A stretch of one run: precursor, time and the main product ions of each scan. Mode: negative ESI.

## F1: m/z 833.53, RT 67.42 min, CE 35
25-100%:
553.20	391.09	255.15
5-25%:
554.29	577.25	279.29	571.10	241.01	415.25	297.00	599.33	392.18
0-5%:
578.27	280.31	786.66	773.43	571.80	256.11

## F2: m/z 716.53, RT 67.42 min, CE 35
25-100%:
281.15	255.19
5-25%:
452.22	282.16	279.22
0-5%:
453.23	256.11	478.29	253.23	656.34	254.58	671.05	434.08	649.05	479.36

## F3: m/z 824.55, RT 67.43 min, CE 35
25-100%:
764.27
5-25%:
765.26
0-5%:
279.21	762.37	776.89	778.03	743.00

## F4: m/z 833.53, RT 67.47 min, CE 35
25-100%:
553.17	391.09	255.22	279.32	554.23
5-25%:
571.22	577.18	240.98	297.00	415.17	391.99	772.08	599.42	578.25
0-5%:
256.03	409.34	572.30	595.48

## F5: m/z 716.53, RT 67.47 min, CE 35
25-100%:
281.17	255.27
5-25%:
452.14	282.24	279.12
0-5%:
256.25	453.27	253.18	478.26	460.26	254.65	283.39	669.19	656.17

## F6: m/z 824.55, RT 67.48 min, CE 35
25-100%:
764.26
5-25%:
765.36
0-5%:
279.23	777.02	762.37	777.99	280.18

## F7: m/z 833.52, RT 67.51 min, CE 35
25-100%:
553.16	391.17	255.26	571.29
5-25%:
554.21	240.90	577.27	296.99	415.15	279.23	392.28	599.29	256.28	578.35	572.33	772.55
0-5%:
315.05	773.58

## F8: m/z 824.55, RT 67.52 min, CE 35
25-100%:
764.29
5-25%:
765.35
0-5%:
279.32	762.37	777.09	778.14	776.25

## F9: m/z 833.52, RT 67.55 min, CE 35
25-100%:
553.22	391.09	255.20	279.28
5-25%:
571.11	577.31	554.35	415.14	296.98	241.00	599.38	392.26	256.20
0-5%:
578.25	409.31	572.22	787.29	774.42

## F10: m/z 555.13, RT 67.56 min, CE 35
25-100%:
283.01	271.01
5-25%:
284.01	272.02
0-5%:
162.87	409.03

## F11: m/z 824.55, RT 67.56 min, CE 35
25-100%:
764.32
5-25%:
765.30
0-5%:
762.33	777.04	279.19	778.08

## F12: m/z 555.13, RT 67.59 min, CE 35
25-100%:
283.01	271.05
5-25%:
284.05
0-5%:
162.97	272.03	409.10

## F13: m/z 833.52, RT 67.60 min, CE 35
25-100%:
553.17	391.05	255.30	577.20
5-25%:
554.21	240.99	571.33	279.20	392.07	296.96	599.22	415.10	572.29
0-5%:
786.33	409.31	772.29	256.36	578.41

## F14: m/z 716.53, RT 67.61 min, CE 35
25-100%:
281.18	255.16
5-25%:
452.19	282.18	279.18
0-5%:
256.23	453.19	253.25	280.08	478.25	669.11	671.04

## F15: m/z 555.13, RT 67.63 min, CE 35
25-100%:
283.02	271.06
5-25%:
284.01
0-5%:
272.08	162.86	409.07

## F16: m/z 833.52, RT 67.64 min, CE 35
25-100%:
553.19	391.13	255.26	571.21
5-25%:
577.09	279.25	554.29	296.92	240.94	415.19	572.32	599.32	392.14
0-5%:
256.19	600.37	578.32	772.28	595.27

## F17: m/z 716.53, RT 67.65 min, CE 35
25-100%:
281.15	255.12
5-25%:
452.27	282.26	279.16	256.24
0-5%:
453.14	253.18	671.01	478.18	434.29	649.41	656.11	670.31	460.25	671.94	669.53	480.43

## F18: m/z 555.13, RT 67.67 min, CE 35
25-100%:
282.99	271.01
5-25%:
283.99
0-5%:
162.92	272.06	409.00

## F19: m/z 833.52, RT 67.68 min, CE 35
25-100%:
553.18	391.05	255.13
5-25%:
577.27	279.21	554.27	571.26	296.97	241.06	392.23	599.37	415.12	578.32
0-5%:
772.56	572.23	786.63	771.40	575.09

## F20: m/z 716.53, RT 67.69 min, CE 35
25-100%:
281.21	255.19
5-25%:
452.16	282.18	279.24	280.55	256.31
0-5%:
670.91	253.15	453.17	656.13	478.27	669.82	434.38	649.21	283.21

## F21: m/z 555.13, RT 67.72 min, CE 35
25-100%:
283.00	271.00
5-25%:
283.97
0-5%:
272.02	162.98	409.12

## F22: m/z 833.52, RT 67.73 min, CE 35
25-100%:
553.17	391.16	255.22	577.10
5-25%:
571.25	279.26	240.92	554.28	599.36	415.07	392.13	297.11	256.14	772.47	572.25
0-5%:
575.32	785.90	600.40

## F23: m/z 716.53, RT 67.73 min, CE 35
25-100%:
281.21	255.17
5-25%:
452.18	282.20	279.29	280.54
0-5%:
256.21	453.19	253.27	478.23	656.24	671.07	460.08	480.39	671.95	283.18	434.12

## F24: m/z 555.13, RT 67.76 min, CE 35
25-100%:
282.97	270.98
5-25%:
283.99
0-5%:
163.00	272.08	408.99

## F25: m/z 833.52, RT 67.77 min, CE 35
25-100%:
553.20	391.11	255.24	577.18
5-25%:
571.16	554.25	241.01	279.34	297.03	392.21	599.43	415.12	256.31	578.15
0-5%:
772.48	314.95	600.35	409.27

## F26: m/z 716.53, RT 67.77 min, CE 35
25-100%:
281.18	255.21
5-25%:
452.21	282.22	279.29
0-5%:
453.24	256.23	253.24	478.28	656.55

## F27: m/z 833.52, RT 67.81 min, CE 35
25-100%:
553.19	391.06	255.19
5-25%:
554.34	571.18	577.33	279.28	241.02	296.98	599.33	415.17	392.10	256.26
0-5%:
772.42	572.35	578.31	786.38	259.09

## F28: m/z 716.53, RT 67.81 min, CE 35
25-100%:
281.22	255.30
5-25%:
282.18	452.15	279.31	453.17
0-5%:
256.24	280.61	253.24	478.10	434.34	670.77	476.33	657.40

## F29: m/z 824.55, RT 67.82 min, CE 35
25-100%:
764.27
5-25%:
765.41
0-5%:
279.20	777.13	762.42	778.02

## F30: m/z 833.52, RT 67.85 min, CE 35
25-100%:
553.14	391.17	255.20
5-25%:
279.22	554.27	577.21	571.35	241.03	297.04	599.22	415.05	392.19	256.24
0-5%:
572.35	578.34	600.23	772.40	280.33

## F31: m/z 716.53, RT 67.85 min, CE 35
25-100%:
281.23	255.23
5-25%:
452.12	282.18	279.20
0-5%:
256.30	453.20	478.13	253.10	460.27	670.34	283.35	480.15	461.18	671.10

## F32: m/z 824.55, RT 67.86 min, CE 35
25-100%:
764.28
5-25%:
765.28
0-5%:
279.28	777.03	762.29	777.92

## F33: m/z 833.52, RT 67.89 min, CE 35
25-100%:
553.20	391.20	255.13	577.19
5-25%:
554.22	571.20	279.21	297.01	241.03	415.08	392.17	599.34	256.20	280.35
0-5%:
772.49	578.25	572.27	315.08

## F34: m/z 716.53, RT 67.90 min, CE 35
25-100%:
281.18	255.18
5-25%:
452.13	282.27	279.31	256.33
0-5%:
253.18	283.21	478.27

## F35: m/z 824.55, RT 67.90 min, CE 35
25-100%:
764.29
5-25%:
765.30
0-5%:
279.26	776.94	762.31	778.28	280.42

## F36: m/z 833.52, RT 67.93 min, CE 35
25-100%:
553.23	391.20	255.13
5-25%:
279.25	571.19	554.36	577.13	241.07	297.00	415.24	599.31	392.15	572.17
0-5%:
578.25	786.43	773.48	256.10	259.02

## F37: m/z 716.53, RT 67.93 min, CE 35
25-100%:
281.14	255.21
5-25%:
452.28	282.25	279.15
0-5%:
256.12	253.11	460.17	671.19	453.30	476.12	699.60

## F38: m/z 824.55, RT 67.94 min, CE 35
25-100%:
764.28
5-25%:
765.30
0-5%:
762.41	279.20	777.15	778.10

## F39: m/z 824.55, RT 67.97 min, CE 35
25-100%:
764.32	765.42
0-5%:
777.11	762.43	279.27	778.11	280.26

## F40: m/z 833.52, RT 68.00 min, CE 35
25-100%:
553.16	391.12	255.26	571.26
5-25%:
554.26	297.07	279.31	241.05	577.19	415.19	392.15	578.25	256.22	599.48	595.19
0-5%:
409.34	280.29	315.20

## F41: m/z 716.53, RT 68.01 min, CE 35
25-100%:
281.14	255.16
5-25%:
452.15	282.20	279.27	256.19
0-5%:
253.29	453.15	434.27	460.09	478.17

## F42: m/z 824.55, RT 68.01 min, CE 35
25-100%:
764.26	765.31
5-25%:
279.19
0-5%:
762.32	776.92	778.04

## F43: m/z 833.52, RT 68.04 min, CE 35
25-100%:
553.26	391.07	255.15	554.29	571.32
5-25%:
279.14	577.28	241.00	578.35	296.94	415.17	392.10	600.32	599.44	256.25	595.20
0-5%:
572.20	771.96

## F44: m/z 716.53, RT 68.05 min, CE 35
25-100%:
281.20	255.20
5-25%:
452.14	282.31	279.36
0-5%:
256.32	253.32	453.13	478.26	699.42	283.33	476.14	434.41

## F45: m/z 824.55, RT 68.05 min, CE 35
25-100%:
764.27
5-25%:
765.32	279.20	776.96
0-5%:
762.36	777.95	280.22

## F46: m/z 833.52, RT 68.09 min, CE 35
25-100%:
553.20	391.09	255.19
5-25%:
577.22	571.20	554.19	240.95	297.05	279.25	415.14	599.43	392.16	572.26	256.22	772.37
0-5%:
409.21	280.08	578.12

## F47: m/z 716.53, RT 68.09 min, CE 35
25-100%:
281.15	255.17
5-25%:
452.19	282.20	279.27	280.43
0-5%:
256.22	478.24	253.17	453.23	671.04	283.19	460.04	434.23

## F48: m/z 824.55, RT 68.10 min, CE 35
25-100%:
764.30
5-25%:
765.28
0-5%:
777.01	279.25	762.47	778.17	515.27

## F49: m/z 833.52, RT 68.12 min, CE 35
25-100%:
553.19	391.16	255.25	571.21
5-25%:
554.18	577.30	279.13	241.05	297.02	392.28	578.26	415.27	572.25	772.22	256.15	599.40
0-5%:
315.02	787.35

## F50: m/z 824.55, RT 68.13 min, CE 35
25-100%:
764.24	765.40
5-25%:
776.97
0-5%:
279.25	762.35	777.92

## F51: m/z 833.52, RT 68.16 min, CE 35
25-100%:
553.21	391.13	255.20	571.17
5-25%:
577.21	554.23	279.18	297.02	241.07	415.16	392.09	771.94	599.28	256.25
0-5%:
572.32	595.19	315.02	578.16

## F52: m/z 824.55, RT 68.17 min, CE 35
25-100%:
764.32
5-25%:
765.32
0-5%:
279.28	777.00	762.40	777.84	515.14

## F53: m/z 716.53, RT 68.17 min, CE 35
25-100%:
281.17	255.17
5-25%:
452.17	282.20	279.20	256.23	253.14
0-5%:
453.19	670.95	280.17	283.25	478.18	434.27

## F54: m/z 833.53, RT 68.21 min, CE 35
25-100%:
553.20	391.14	255.21
5-25%:
577.17	571.29	279.26	392.15	296.89	240.94	554.34	415.34	599.41	578.27	572.35	772.27	256.30
0-5%:
786.24	314.98

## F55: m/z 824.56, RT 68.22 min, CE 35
25-100%:
764.23
5-25%:
765.26
0-5%:
776.98	279.27	762.31	778.19

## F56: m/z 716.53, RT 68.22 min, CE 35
25-100%:
281.15	255.11
5-25%:
279.26	452.21	282.28	256.24
0-5%:
453.17	253.20	478.19	480.26	656.21	670.95	434.38

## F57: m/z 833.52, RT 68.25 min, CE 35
25-100%:
553.13	391.16	255.15	279.15	571.18	554.19
5-25%:
577.14	296.99	241.02	415.16	599.24	392.22	578.34	256.23	595.28	772.28
0-5%:
572.30	280.09

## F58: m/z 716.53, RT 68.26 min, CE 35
25-100%:
281.21	255.22
5-25%:
452.13	282.23	279.22	256.34
0-5%:
253.26	453.23	478.25	671.10	283.14	480.32	434.35	254.60	656.29	669.39

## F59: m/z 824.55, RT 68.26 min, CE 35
25-100%:
764.33	765.29
5-25%:
763.73	279.18
0-5%:
777.03	762.31	778.02	280.22

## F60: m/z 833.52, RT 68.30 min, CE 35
25-100%:
553.14	391.15	255.22	577.14
5-25%:
554.29	240.99	571.26	279.30	297.00	415.02	599.25	572.20	392.20
0-5%:
256.29	772.54	314.98	280.24	702.09

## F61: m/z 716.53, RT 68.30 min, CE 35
25-100%:
281.21	255.20
5-25%:
452.13	282.22	279.15
0-5%:
256.26	280.27	253.23	453.14	480.37	478.22	670.72	656.40	434.19	283.26

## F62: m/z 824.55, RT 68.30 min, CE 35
25-100%:
764.28	765.27
5-25%:
279.22
0-5%:
776.86	762.19	778.07

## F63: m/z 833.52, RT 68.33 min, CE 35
25-100%:
553.22	391.15	255.17
5-25%:
554.22	571.25	577.18	279.18	296.99	241.10	392.25	415.20	578.19	772.41	572.27	599.28	256.23
0-5%:
589.89	280.22

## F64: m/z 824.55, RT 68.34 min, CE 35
25-100%:
764.32
5-25%:
765.29
0-5%:
279.17	777.12	762.30	778.07	280.22

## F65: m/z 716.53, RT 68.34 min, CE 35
25-100%:
281.18	255.29
5-25%:
452.16	282.30	279.21
0-5%:
253.29	256.18	453.29	461.43	649.28	283.17	671.02	434.29

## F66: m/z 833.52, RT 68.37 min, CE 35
25-100%:
553.24	391.13	255.25	279.26
5-25%:
577.25	571.20	241.02	554.32	297.00	599.31	415.08	392.22
0-5%:
786.93	572.16	578.25	259.02	416.29	280.25

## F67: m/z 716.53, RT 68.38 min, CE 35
25-100%:
281.16	255.18
5-25%:
452.15	282.19	279.19
0-5%:
256.23	453.18	253.23	478.24	670.93	283.29	656.18

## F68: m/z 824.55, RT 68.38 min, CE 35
25-100%:
764.29
5-25%:
765.40
0-5%:
279.21	762.40	777.20	778.28	776.53

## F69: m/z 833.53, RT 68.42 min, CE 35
25-100%:
553.18	391.16	255.14	577.16
5-25%:
571.25	279.27	554.23	240.97	296.97	599.36	392.18	572.35	578.16	256.11	415.16
0-5%:
772.40	771.41	600.29

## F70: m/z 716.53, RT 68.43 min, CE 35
25-100%:
281.19	255.15
5-25%:
452.19	282.16	279.27
0-5%:
256.30	478.14	453.36	253.24	671.08	461.38	480.11	649.24

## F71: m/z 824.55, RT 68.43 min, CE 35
25-100%:
764.32
5-25%:
765.34	279.15
0-5%:
777.01	762.42

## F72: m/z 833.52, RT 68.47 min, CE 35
25-100%:
553.14	391.13	255.24
5-25%:
571.23	240.93	279.21	577.18	554.17	297.08	415.17	599.46	572.38	392.14	256.31
0-5%:
578.22	280.40	772.47	589.88

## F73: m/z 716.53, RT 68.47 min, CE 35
25-100%:
281.16	255.14
5-25%:
452.13	282.22	279.21
0-5%:
256.28	453.28	253.27	478.21	280.25	669.33	434.39

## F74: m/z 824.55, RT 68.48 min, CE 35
25-100%:
764.27
5-25%:
765.30	763.63
0-5%:
279.23	777.17	762.34	778.23

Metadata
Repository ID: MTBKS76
